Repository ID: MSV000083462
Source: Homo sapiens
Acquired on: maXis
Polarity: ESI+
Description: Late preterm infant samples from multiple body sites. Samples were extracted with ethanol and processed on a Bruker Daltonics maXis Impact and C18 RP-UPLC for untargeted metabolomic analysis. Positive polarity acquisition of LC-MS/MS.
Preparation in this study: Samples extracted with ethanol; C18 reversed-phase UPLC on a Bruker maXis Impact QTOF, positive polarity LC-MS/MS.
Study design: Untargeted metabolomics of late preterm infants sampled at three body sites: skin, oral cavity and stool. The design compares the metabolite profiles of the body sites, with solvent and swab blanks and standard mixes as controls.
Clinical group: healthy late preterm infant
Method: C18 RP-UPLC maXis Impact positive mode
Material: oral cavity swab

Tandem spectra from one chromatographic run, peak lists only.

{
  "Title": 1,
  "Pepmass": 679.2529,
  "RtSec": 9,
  "moz": [337.104, 338.106, 365.136, 366.140, 367.145, 391.090],
  "RelativeIntensity": [57, 13, 100, 21, 4, 2]
}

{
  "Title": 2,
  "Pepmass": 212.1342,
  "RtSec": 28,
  "moz": [84.083, 91.055, 95.048, 105.034, 106.038, 119.048, 126.055, 130.084, 136.076, 149.060],
  "RelativeIntensity": [14, 37, 9, 100, 14, 13, 6, 7, 26, 47]
}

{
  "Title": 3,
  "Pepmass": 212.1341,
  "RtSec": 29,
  "moz": [77.040, 84.082, 91.054, 95.050, 105.034, 106.038, 119.050, 130.087, 136.076, 149.059],
  "RelativeIntensity": [14, 14, 26, 14, 100, 14, 15, 24, 37, 74]
}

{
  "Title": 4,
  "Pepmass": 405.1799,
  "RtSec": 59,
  "moz": [181.053, 199.064, 217.075, 218.079, 227.059, 235.085, 245.070, 246.075, 263.081, 341.165],
  "RelativeIntensity": [8, 35, 100, 9, 9, 26, 67, 7, 40, 5]
}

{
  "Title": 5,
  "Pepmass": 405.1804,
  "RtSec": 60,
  "moz": [181.053, 199.064, 217.075, 218.079, 227.059, 235.086, 245.070, 246.074, 263.082, 341.164],
  "RelativeIntensity": [6, 33, 100, 12, 10, 34, 78, 8, 47, 6]
}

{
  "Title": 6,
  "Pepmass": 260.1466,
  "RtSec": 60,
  "moz": [118.046, 125.098, 127.052, 144.063, 162.081, 171.086, 180.090, 199.064, 217.075, 235.087],
  "RelativeIntensity": [26, 18, 13, 18, 18, 100, 69, 36, 64, 14]
}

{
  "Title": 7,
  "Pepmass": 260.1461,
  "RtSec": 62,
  "moz": [118.048, 125.097, 127.052, 144.995, 171.087, 180.091, 181.054, 199.063, 215.023, 217.074],
  "RelativeIntensity": [40, 46, 28, 28, 100, 90, 27, 50, 28, 83]
}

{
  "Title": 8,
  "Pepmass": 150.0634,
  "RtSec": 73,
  "moz": [77.041, 95.050, 96.051, 105.035, 106.037],
  "RelativeIntensity": [17, 19, 3, 100, 6]
}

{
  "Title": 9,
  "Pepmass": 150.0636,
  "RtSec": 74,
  "moz": [77.039, 95.050, 105.035, 106.038, 122.019],
  "RelativeIntensity": [23, 28, 100, 6, 3]
}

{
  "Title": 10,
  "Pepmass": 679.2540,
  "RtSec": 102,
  "moz": [337.106, 338.110, 365.137, 366.139, 367.144],
  "RelativeIntensity": [55, 10, 100, 26, 3]
}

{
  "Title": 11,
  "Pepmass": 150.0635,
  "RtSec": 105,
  "moz": [77.039, 78.044, 95.049, 105.036, 106.042, 109.051, 150.065],
  "RelativeIntensity": [35, 4, 40, 100, 7, 4, 4]
}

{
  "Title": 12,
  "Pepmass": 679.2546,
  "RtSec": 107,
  "moz": [337.106, 338.109, 365.138, 366.141, 367.145, 391.095],
  "RelativeIntensity": [47, 10, 100, 23, 5, 2]
}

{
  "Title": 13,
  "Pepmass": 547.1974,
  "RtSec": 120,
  "moz": [233.079, 337.106, 338.110, 339.112],
  "RelativeIntensity": [11, 100, 18, 3]
}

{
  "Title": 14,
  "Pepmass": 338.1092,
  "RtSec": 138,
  "moz": [86.097, 105.034, 110.074, 127.089, 191.085, 240.171, 241.176, 244.163, 268.169, 338.108],
  "RelativeIntensity": [18, 27, 34, 23, 20, 37, 16, 15, 19, 100]
}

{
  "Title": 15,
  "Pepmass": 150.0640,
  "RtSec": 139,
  "moz": [77.040, 95.050, 105.035, 106.036, 108.020],
  "RelativeIntensity": [19, 31, 100, 8, 3]
}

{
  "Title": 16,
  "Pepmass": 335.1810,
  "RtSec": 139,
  "moz": [105.033, 106.038, 110.070, 137.061, 149.060, 150.064, 167.071, 168.075, 197.011, 240.174],
  "RelativeIntensity": [40, 17, 15, 67, 100, 65, 73, 11, 15, 18]
}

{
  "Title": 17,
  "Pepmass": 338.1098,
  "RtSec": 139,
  "moz": [86.096, 105.032, 127.088, 153.060, 175.119, 181.050, 215.024, 240.174, 244.164, 338.111],
  "RelativeIntensity": [26, 33, 29, 25, 31, 30, 29, 53, 53, 100]
}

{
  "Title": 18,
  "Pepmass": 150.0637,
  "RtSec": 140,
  "moz": [77.040, 78.043, 95.050, 105.036, 106.038],
  "RelativeIntensity": [26, 3, 25, 100, 8]
}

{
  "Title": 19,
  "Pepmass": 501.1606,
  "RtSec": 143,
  "moz": [127.038, 185.081, 201.125, 258.144, 286.142, 364.154, 376.202, 376.710, 394.160, 501.161],
  "RelativeIntensity": [4, 5, 4, 4, 4, 10, 4, 4, 4, 100]
}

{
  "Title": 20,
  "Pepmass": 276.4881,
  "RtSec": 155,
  "moz": [92.051, 108.045, 110.061, 122.072, 124.088, 125.091, 156.012, 186.035, 204.045, 213.115],
  "RelativeIntensity": [33, 62, 6, 7, 100, 5, 50, 14, 70, 19]
}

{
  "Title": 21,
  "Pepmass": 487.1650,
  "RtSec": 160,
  "moz": [86.097, 209.080, 210.084, 226.028, 244.166, 261.068, 301.075, 302.076, 303.072, 341.218],
  "RelativeIntensity": [3, 38, 5, 3, 3, 4, 100, 19, 6, 5]
}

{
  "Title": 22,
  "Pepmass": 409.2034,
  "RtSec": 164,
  "moz": [109.028, 124.040, 141.057, 230.139, 244.165, 268.082, 323.199, 391.197, 392.198, 409.202],
  "RelativeIntensity": [9, 14, 9, 11, 9, 9, 9, 71, 8, 100]
}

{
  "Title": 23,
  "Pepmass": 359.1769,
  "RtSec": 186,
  "moz": [105.035, 137.063, 163.076, 164.080, 181.051, 215.058, 217.076, 233.071, 235.086, 236.089],
  "RelativeIntensity": [80, 11, 100, 11, 9, 15, 46, 41, 61, 10]
}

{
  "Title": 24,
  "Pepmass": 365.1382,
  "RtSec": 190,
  "moz": [92.050, 108.045, 124.088, 178.089, 179.004, 194.081, 197.013, 204.044, 215.023, 365.141],
  "RelativeIntensity": [14, 17, 25, 24, 13, 11, 21, 27, 29, 100]
}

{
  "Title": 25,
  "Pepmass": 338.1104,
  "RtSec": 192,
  "moz": [86.098, 105.035, 110.072, 120.080, 136.080, 183.151, 215.024, 229.156, 234.088, 338.111],
  "RelativeIntensity": [66, 25, 34, 82, 32, 35, 40, 48, 34, 100]
}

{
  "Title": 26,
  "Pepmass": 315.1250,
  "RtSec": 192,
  "moz": [105.034, 106.039, 120.082, 121.085, 149.061, 150.065],
  "RelativeIntensity": [35, 3, 23, 3, 100, 9]
}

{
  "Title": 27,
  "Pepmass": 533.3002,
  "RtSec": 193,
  "moz": [72.084, 86.098, 136.078, 147.114, 185.166, 213.162, 217.083, 310.179, 332.112, 526.256],
  "RelativeIntensity": [13, 29, 22, 22, 100, 71, 14, 40, 28, 16]
}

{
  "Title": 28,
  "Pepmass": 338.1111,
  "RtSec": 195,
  "moz": [86.098, 98.978, 110.977, 128.987, 131.087, 167.071, 187.077, 219.105, 249.114, 338.111],
  "RelativeIntensity": [41, 33, 22, 34, 29, 48, 34, 31, 100, 73]
}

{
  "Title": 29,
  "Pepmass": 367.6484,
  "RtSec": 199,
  "moz": [86.098, 120.082, 128.109, 130.066, 136.077, 166.088, 173.130, 174.133, 201.125, 301.121],
  "RelativeIntensity": [29, 19, 9, 9, 8, 9, 100, 12, 4, 4]
}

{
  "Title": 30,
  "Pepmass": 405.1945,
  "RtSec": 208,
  "moz": [86.097, 120.082, 132.068, 136.077, 161.063, 163.078, 167.072, 168.076, 193.088, 249.162],
  "RelativeIntensity": [11, 7, 7, 100, 6, 7, 97, 10, 9, 16]
}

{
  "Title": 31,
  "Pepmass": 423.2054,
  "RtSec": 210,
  "moz": [120.082, 167.072, 168.075, 173.062, 174.064, 180.993, 205.090, 206.091, 217.087, 218.092],
  "RelativeIntensity": [18, 100, 18, 24, 25, 19, 13, 23, 17, 30]
}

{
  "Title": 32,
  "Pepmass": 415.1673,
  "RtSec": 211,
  "moz": [167.071, 173.061, 205.088, 217.088, 227.061, 245.072, 246.074, 263.083, 264.086, 415.169],
  "RelativeIntensity": [6, 11, 11, 6, 30, 89, 9, 100, 9, 7]
}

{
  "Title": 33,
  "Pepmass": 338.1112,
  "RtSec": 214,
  "moz": [105.032, 120.080, 125.108, 136.076, 151.115, 183.095, 263.090, 267.157, 338.109],
  "RelativeIntensity": [27, 18, 17, 27, 21, 18, 33, 36, 100]
}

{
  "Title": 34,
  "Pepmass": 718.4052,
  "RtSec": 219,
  "moz": [86.098, 173.129, 201.124, 256.095, 274.106, 359.196, 387.191, 456.214, 474.223, 569.298],
  "RelativeIntensity": [24, 21, 51, 60, 100, 47, 33, 57, 45, 24]
}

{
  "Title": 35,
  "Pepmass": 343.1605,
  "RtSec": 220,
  "moz": [86.099, 105.035, 153.054, 163.077, 164.080, 169.053, 169.074, 170.057, 181.052, 251.134],
  "RelativeIntensity": [18, 90, 11, 100, 12, 10, 11, 17, 41, 12]
}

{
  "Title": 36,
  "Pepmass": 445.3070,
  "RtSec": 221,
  "moz": [86.098, 173.130, 174.133, 183.114, 201.125, 233.081, 234.084, 245.188],
  "RelativeIntensity": [19, 25, 3, 4, 11, 100, 13, 5]
}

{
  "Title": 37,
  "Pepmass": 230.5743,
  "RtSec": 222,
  "moz": [77.040, 95.050, 105.035, 106.039, 149.062, 150.065, 160.993, 179.004, 197.015, 215.025],
  "RelativeIntensity": [6, 11, 100, 10, 53, 8, 12, 29, 46, 69]
}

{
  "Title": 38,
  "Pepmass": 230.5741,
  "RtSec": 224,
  "moz": [77.041, 95.051, 105.035, 106.038, 149.061, 160.993, 179.003, 197.014, 215.025, 216.029],
  "RelativeIntensity": [7, 12, 100, 9, 47, 12, 31, 53, 75, 7]
}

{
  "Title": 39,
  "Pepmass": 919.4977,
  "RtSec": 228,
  "moz": [309.158, 327.169, 440.251, 458.265, 459.268, 462.238, 572.311, 660.340, 788.405, 919.497],
  "RelativeIntensity": [9, 14, 12, 95, 22, 14, 14, 10, 11, 100]
}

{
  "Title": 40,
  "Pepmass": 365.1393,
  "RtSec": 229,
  "moz": [86.101, 105.035, 215.025, 251.127, 293.139, 309.170, 349.201, 363.181, 363.219, 365.139],
  "RelativeIntensity": [17, 14, 22, 97, 13, 25, 46, 13, 13, 100]
}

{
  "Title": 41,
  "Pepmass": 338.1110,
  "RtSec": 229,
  "moz": [105.037, 179.004, 197.014, 215.024, 221.080, 267.057, 285.066, 335.190, 336.191, 338.111],
  "RelativeIntensity": [74, 39, 77, 100, 55, 46, 98, 39, 86, 94]
}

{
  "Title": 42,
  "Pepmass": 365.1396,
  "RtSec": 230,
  "moz": [105.035, 179.001, 197.014, 215.024, 251.128, 267.058, 285.067, 293.138, 349.198, 365.139],
  "RelativeIntensity": [17, 45, 44, 74, 100, 23, 26, 16, 36, 61]
}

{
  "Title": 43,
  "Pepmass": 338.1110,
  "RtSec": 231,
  "moz": [105.035, 160.991, 179.004, 197.014, 209.073, 215.023, 267.053, 285.066, 336.189, 338.113],
  "RelativeIntensity": [18, 24, 46, 60, 22, 100, 37, 29, 41, 35]
}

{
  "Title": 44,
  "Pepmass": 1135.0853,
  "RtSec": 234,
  "moz": [86.098, 245.188, 263.141, 371.167, 904.446, 1012.038, 1026.536, 1027.042, 1027.541, 1135.086],
  "RelativeIntensity": [40, 100, 41, 37, 38, 38, 60, 92, 55, 88]
}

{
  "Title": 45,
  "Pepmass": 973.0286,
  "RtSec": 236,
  "moz": [86.098, 235.146, 245.188, 263.142, 362.211, 733.384, 850.438, 850.939, 906.979, 973.030],
  "RelativeIntensity": [31, 66, 62, 100, 33, 29, 51, 56, 28, 73]
}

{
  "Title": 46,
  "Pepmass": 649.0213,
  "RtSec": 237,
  "moz": [86.098, 132.103, 136.077, 149.061, 235.146, 245.189, 263.141, 337.108, 338.112, 399.155],
  "RelativeIntensity": [21, 12, 21, 6, 29, 6, 21, 100, 16, 7]
}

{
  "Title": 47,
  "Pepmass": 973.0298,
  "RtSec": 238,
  "moz": [86.098, 136.077, 235.147, 245.188, 263.141, 362.212, 733.384, 850.436, 850.939, 973.029],
  "RelativeIntensity": [37, 24, 68, 50, 100, 27, 24, 38, 36, 49]
}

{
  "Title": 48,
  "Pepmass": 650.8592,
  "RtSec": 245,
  "moz": [155.083, 173.131, 201.125, 230.116, 231.118, 300.193, 337.108, 337.228, 338.111, 365.223],
  "RelativeIntensity": [5, 8, 16, 40, 5, 10, 100, 10, 20, 7]
}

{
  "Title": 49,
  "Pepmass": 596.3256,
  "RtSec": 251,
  "moz": [86.098, 132.103, 173.130, 184.076, 201.125, 203.086, 245.188, 272.162, 407.064, 593.335],
  "RelativeIntensity": [65, 21, 100, 41, 74, 18, 20, 56, 24, 24]
}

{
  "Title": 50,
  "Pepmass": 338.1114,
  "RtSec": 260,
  "moz": [105.036, 163.076, 165.095, 183.105, 197.012, 215.027, 267.052, 335.186, 336.189, 338.109],
  "RelativeIntensity": [11, 8, 6, 5, 9, 18, 5, 53, 100, 13]
}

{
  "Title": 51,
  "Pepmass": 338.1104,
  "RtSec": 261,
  "moz": [109.102, 123.081, 147.116, 149.062, 167.070, 197.013, 215.027, 335.183, 336.190, 338.111],
  "RelativeIntensity": [5, 9, 7, 6, 9, 15, 22, 40, 100, 28]
}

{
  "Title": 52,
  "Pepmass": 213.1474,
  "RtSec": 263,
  "moz": [77.040, 95.050, 105.035, 106.039, 135.118, 149.061, 150.064],
  "RelativeIntensity": [9, 10, 100, 10, 2, 40, 5]
}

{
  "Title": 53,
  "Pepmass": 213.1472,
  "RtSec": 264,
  "moz": [77.041, 93.070, 95.050, 105.035, 105.071, 106.037, 107.087, 149.061, 150.065],
  "RelativeIntensity": [6, 2, 13, 100, 3, 10, 3, 40, 5]
}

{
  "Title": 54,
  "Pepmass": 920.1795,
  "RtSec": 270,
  "moz": [166.054, 265.124, 340.166, 453.247, 455.266, 491.221, 583.330, 584.335, 653.368, 654.366],
  "RelativeIntensity": [49, 39, 27, 45, 26, 100, 56, 26, 64, 28]
}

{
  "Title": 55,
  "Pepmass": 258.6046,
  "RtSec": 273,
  "moz": [95.050, 105.035, 106.038, 160.992, 163.077, 179.003, 197.013, 211.030, 215.024, 216.027],
  "RelativeIntensity": [6, 100, 8, 11, 36, 24, 40, 5, 62, 6]
}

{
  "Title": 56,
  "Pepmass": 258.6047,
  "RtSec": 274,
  "moz": [95.050, 105.034, 106.038, 160.992, 163.077, 164.080, 179.003, 197.014, 215.024, 216.028],
  "RelativeIntensity": [5, 100, 10, 10, 35, 4, 21, 34, 57, 4]
}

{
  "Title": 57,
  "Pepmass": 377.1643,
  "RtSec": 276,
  "moz": [105.034, 179.003, 197.013, 197.085, 206.090, 209.069, 215.024, 258.103, 295.087, 313.097],
  "RelativeIntensity": [23, 20, 37, 20, 10, 12, 57, 100, 38, 25]
}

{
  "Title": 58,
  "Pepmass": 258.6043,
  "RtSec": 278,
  "moz": [105.034, 106.037, 160.991, 163.076, 164.079, 179.003, 197.013, 215.023, 216.028, 233.034],
  "RelativeIntensity": [88, 8, 16, 32, 7, 39, 67, 100, 8, 8]
}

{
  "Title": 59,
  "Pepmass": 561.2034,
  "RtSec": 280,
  "moz": [179.001, 197.013, 215.023, 261.110, 295.085, 313.098, 323.081, 324.084, 341.093, 342.097],
  "RelativeIntensity": [14, 23, 42, 16, 48, 66, 100, 21, 81, 13]
}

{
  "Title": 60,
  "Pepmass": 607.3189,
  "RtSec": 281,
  "moz": [247.085, 261.112, 351.184, 365.138, 366.141, 369.197, 370.201, 387.207, 388.210, 607.318],
  "RelativeIntensity": [7, 7, 8, 11, 20, 48, 9, 100, 17, 7]
}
